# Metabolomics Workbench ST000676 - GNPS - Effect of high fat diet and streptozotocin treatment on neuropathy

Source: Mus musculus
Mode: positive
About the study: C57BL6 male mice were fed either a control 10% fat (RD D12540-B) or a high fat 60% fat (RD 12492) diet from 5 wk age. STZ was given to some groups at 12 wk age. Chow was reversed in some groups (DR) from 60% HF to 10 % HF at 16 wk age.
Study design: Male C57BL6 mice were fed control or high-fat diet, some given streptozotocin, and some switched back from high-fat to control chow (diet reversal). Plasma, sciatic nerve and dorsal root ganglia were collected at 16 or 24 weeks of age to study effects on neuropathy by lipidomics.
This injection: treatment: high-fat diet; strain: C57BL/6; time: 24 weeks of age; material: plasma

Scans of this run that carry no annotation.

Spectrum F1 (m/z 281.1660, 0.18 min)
strong (>30%): 149.021 150.024 151.026
medium (5-30%): 206.085 207.088
weak (<5%): 121.026 122.029 205.083

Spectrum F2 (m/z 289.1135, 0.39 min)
strong (>30%): 105.003 289.113
medium (5-30%): 61.999 112.897 114.894 206.983 207.012
weak (<5%): 62.981 87.978 149.017 170.849 172.850 207.041 231.091

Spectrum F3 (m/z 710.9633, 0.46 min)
strong (>30%): 425.137 546.964 710.972
medium (5-30%): 136.940 202.965 218.948 269.007 284.975 300.949 366.978 382.937 382.959 427.147 433.006 448.979 464.951 464.971 469.174 508.992 530.983 612.981 628.979 629.289 650.903 651.037 651.126 651.156 651.205

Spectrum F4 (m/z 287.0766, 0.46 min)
strong (>30%): 122.925 122.965 136.939 201.086 204.967 242.962 255.106
medium (5-30%): 59.064 78.955 120.964 144.926 160.954 171.090 189.052 204.933 204.982 216.153 227.089 227.115 228.155 234.160 245.152 252.208 269.105 269.146 270.130 270.171 270.234

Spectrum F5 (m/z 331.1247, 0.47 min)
strong (>30%): 104.992 271.103 331.125
weak (<5%): 166.950

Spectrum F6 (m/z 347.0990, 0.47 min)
strong (>30%): 120.966 287.077 347.101
weak (<5%): 329.212

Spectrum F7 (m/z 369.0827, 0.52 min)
strong (>30%): 369.079
medium (5-30%): 287.126 301.139 309.059
weak (<5%): 104.990 105.065 105.073 112.893 120.964 147.112 157.099 167.115 195.033 235.030 237.032 269.078 279.003 279.028 287.064 287.080 309.107 309.135 309.158 309.182 325.011 351.083 352.169 352.202

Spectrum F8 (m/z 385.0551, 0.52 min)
strong (>30%): 303.120 385.054
medium (5-30%): 120.964 136.939 303.053 303.154 317.117 325.033 325.108 368.001
weak (<5%): 255.034 265.150 287.091 287.126 294.981 301.142 324.004 325.186 326.133 340.976 341.133 343.108 367.981

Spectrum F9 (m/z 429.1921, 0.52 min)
strong (>30%): 325.034 369.070
medium (5-30%): 105.068 121.002 133.063 136.978 164.989 203.039 203.063 203.104 271.102 295.111 325.100 327.157 341.167 347.080 347.115 367.030 369.014 387.070 400.174 411.288 412.180 412.199 412.307
weak (<5%): 165.005 180.963 411.194

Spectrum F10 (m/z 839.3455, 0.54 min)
strong (>30%): 425.135 453.167
medium (5-30%): 839.341

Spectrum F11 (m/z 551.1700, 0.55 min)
strong (>30%): 453.169
medium (5-30%): 447.120
weak (<5%): 469.168

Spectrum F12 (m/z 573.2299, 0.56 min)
strong (>30%): 287.075 347.098 513.178
medium (5-30%): 120.966 159.112 347.017 409.159 453.154 453.172 513.128
weak (<5%): 295.180 371.222 371.244 409.183 431.148 455.187 511.130

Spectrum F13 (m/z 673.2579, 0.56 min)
strong (>30%): 409.162 425.138 437.193
medium (5-30%): 259.202 287.136 416.207 447.139 453.164 453.184 454.171 455.151 455.171 611.006 611.188 613.276 655.105
weak (<5%): 259.121 447.117 447.178 611.070 611.159 613.238

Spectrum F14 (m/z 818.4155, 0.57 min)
strong (>30%): 387.181 415.212 432.239
medium (5-30%): 119.085 281.138 404.207 818.414

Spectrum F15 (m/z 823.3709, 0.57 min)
strong (>30%): 437.194 823.370
medium (5-30%): 409.163

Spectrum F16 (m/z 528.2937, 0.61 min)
strong (>30%): 119.084 415.215 528.295
medium (5-30%): 135.080 281.136 327.205 468.133 511.152 511.382
weak (<5%): 177.108 493.364

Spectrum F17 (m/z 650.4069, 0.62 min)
strong (>30%): 219.172 650.406
medium (5-30%): 415.211 432.242 437.198
weak (<5%): 119.084 236.196 281.139 438.186

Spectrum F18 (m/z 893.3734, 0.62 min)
strong (>30%): 453.166 479.164 893.365
medium (5-30%): 454.168 478.168

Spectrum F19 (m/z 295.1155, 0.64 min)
strong (>30%): 133.064 277.213
medium (5-30%): 105.070 127.035 145.052 149.019 151.075 249.221 277.108
weak (<5%): 97.027 107.085 204.109 222.117 259.210

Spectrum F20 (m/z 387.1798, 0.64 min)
strong (>30%): 105.070 331.130 387.185
medium (5-30%): 121.064 175.015 267.123
weak (<5%): 93.069 119.048 133.064 147.064 231.078 275.070 281.103 369.204

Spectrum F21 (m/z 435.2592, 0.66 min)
strong (>30%): 418.221
medium (5-30%): 119.085 120.088 121.092 135.080 136.083
weak (<5%): 137.086 283.143 284.147 417.219

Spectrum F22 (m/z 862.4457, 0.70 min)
strong (>30%): 415.212 432.239 862.443
medium (5-30%): 119.084 297.133 431.208 448.235
weak (<5%): 281.137 416.214 430.232

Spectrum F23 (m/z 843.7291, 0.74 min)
strong (>30%): 415.209 429.285 432.233 453.157 453.177 455.158 456.174 457.179
medium (5-30%): 411.210 413.193 416.215 427.159 428.246 429.135 429.213 429.229 429.248 429.362 430.209 437.189 437.205 438.181 438.194 453.212 454.172 473.247 474.261 475.259

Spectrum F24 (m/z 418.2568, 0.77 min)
strong (>30%): 119.084 120.088
medium (5-30%): 121.091 133.064 135.079 136.083 137.085 191.106 209.116 249.111 251.164 267.122 283.145
weak (<5%): 107.085 122.096 284.147 401.233

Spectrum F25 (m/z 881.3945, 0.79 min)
strong (>30%): 453.166 467.185 881.389

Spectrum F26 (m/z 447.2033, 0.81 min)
strong (>30%): 430.231 447.206
medium (5-30%): 119.085 120.089 133.101 134.102 135.079 149.096 165.030 353.186 391.146
weak (<5%): 136.083 150.098 296.156 297.128 331.132 416.224

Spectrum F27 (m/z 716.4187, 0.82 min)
strong (>30%): 437.195 438.199
medium (5-30%): 302.215
weak (<5%): 301.140

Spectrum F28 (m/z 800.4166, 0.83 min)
strong (>30%): 369.182 386.208 415.213 432.239 800.414
medium (5-30%): 119.085 281.140 313.121

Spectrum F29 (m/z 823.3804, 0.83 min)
strong (>30%): 437.195 823.382
medium (5-30%): 409.173
weak (<5%): 438.200 455.167

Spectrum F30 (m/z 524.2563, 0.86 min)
strong (>30%): 451.166
medium (5-30%): 331.130 387.194 395.102 433.156 507.229 524.258
weak (<5%): 377.092

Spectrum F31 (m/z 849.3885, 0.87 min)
strong (>30%): 417.218 435.169 437.195 849.385
medium (5-30%): 415.214 416.215 418.221 433.242 434.245 435.245 453.167
weak (<5%): 119.086 432.242

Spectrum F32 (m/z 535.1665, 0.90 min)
strong (>30%): 453.169 535.167
medium (5-30%): 437.196 475.155
weak (<5%): 451.740 518.244

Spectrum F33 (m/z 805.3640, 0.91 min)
strong (>30%): 437.195 805.368
medium (5-30%): 391.184
weak (<5%): 407.181 421.211

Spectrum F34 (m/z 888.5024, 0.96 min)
strong (>30%): 263.127 439.247 474.288 888.494
medium (5-30%): 119.084 261.113 397.201 415.212 432.239 456.268 457.261 473.277
weak (<5%): 281.139 305.176 473.258 492.324

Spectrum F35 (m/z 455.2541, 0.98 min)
strong (>30%): 455.256
medium (5-30%): 59.063

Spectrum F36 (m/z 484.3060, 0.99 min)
strong (>30%): 88.112 484.305
medium (5-30%): 467.367
weak (<5%): 100.112 133.086 327.201 413.342 431.351 449.360

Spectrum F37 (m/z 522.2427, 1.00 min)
strong (>30%): 393.088 449.150 505.221 522.247
medium (5-30%): 105.070 337.024 385.164
weak (<5%): 265.106

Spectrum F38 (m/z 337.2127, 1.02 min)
strong (>30%): 59.062 337.214
medium (5-30%): 133.065 277.146 279.096
weak (<5%): 187.111

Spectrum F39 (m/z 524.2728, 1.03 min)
strong (>30%): 395.102 451.163 524.268
medium (5-30%): 331.133 377.092 383.259 433.150 507.225
weak (<5%): 387.190

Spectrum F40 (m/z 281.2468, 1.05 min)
strong (>30%): 149.022 150.025 151.027
medium (5-30%): 122.032 135.080 205.085 206.089 207.091 263.237 281.247
weak (<5%): 57.071 121.027 133.065 245.226

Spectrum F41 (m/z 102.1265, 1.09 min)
strong (>30%): 60.046 102.126
medium (5-30%): 60.082

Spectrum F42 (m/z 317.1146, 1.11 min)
strong (>30%): 282.251 300.262 317.117
medium (5-30%): 236.248 246.232 254.253 256.959 264.244 281.250 299.260
weak (<5%): 71.085 95.086 96.085 141.128 155.147 253.247 264.232

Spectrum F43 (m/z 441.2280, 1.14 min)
strong (>30%): 59.062 119.085 283.168 383.294 424.330
medium (5-30%): 59.069 85.110 89.064 133.063 133.079 134.092 177.110 178.121 198.991 284.170 359.203
weak (<5%): 423.230

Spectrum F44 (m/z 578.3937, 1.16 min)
strong (>30%): 184.073 520.341
medium (5-30%): 578.393
weak (<5%): 502.331 566.324

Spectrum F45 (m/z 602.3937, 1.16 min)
strong (>30%): 184.073 544.341
medium (5-30%): 602.395
weak (<5%): 526.330

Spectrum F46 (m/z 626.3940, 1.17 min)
strong (>30%): 568.341
medium (5-30%): 184.073 550.332 626.394

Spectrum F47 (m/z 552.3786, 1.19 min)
strong (>30%): 494.325
medium (5-30%): 184.073 476.314 552.371

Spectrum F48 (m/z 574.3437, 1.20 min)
strong (>30%): 574.348
medium (5-30%): 149.022 279.160 515.276
weak (<5%): 104.106 161.017 186.078 205.088 296.257 385.277 391.276 391.303 471.250 479.202 507.247 515.230 516.298 523.237 531.222 542.315 557.365 558.317 566.327 569.328 572.535

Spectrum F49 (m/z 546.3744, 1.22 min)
strong (>30%): 184.073 185.076 528.336
medium (5-30%): 104.107 186.078
weak (<5%): 86.097 105.110 125.000 544.612

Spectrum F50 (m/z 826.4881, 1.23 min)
strong (>30%): 542.327 543.324 544.340 566.327 567.329 590.325 826.487
medium (5-30%): 184.072 483.253 507.250 508.258 520.332 531.234 545.334 568.340 582.307 591.324
weak (<5%): 483.234 484.240 507.228 508.238 520.364 526.323 531.266 722.282

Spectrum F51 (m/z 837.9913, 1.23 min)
strong (>30%): 542.322 566.322 590.321 837.988
medium (5-30%): 483.251 507.253 531.252 543.335 591.319
weak (<5%): 544.339 567.321 568.322 568.352
